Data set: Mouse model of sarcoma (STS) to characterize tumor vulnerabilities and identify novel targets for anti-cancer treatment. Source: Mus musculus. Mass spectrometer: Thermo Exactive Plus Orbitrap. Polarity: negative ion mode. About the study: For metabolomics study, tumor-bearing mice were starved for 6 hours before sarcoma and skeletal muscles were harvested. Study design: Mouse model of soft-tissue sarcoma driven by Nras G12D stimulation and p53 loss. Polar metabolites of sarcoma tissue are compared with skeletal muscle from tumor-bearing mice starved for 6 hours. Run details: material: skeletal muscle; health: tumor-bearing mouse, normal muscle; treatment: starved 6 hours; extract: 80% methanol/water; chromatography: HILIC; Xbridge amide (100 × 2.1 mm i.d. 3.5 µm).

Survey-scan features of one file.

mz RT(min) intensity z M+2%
236.916 10.72 5.8e3 - -
195.086 10.74 8.6e4 1 -
255.108 10.74 7.6e4 1 -
258.171 10.74 3.8e4 1 -
167.984 10.74 2.3e4 - -
258.082 10.74 1.8e4 - -
174.954 10.74 1.6e4 - -
235.079 10.74 1.5e4 - -
217.014 10.74 1.3e4 - -
301.051 10.74 1.3e4 - -
369.199 10.74 1.2e4 - -
331.094 10.74 1.2e4 - -
485.199 10.74 1.2e4 - -
277.090 10.74 8.9e3 - -
229.062 10.74 6.9e3 - -
231.063 10.74 6.6e3 - -
159.078 10.74 5.7e3 - -
196.994 10.77 3.1e4 - -
293.064 10.77 1.8e4 - -
132.080 10.77 7.9e3 - -
155.947 10.77 7.6e3 - -
158.912 10.77 5.7e3 - -
315.117 10.79 1.3e4 - -
271.073 10.82 1.1e4 - -
255.096 10.82 7.6e3 - -
201.016 10.87 1.2e4 - -
173.114 10.87 1.1e4 - -
270.003 10.89 1.4e4 - -
173.098 10.89 1.0e4 - -
355.211 10.89 7.8e3 - -
212.093 10.89 5.8e3 - -
157.124 11.11 1.0e5 - -
201.016 11.24 1.7e4 - -
201.016 11.40 1.8e4 - -
141.011 11.87 9.4e3 - -
119.017 11.92 6.3e4 - -
130.088 11.92 5.8e4 - -
201.016 11.98 1.8e4 - -
325.185 12.16 1.2e4 - -
311.169 12.19 9.8e3 - -
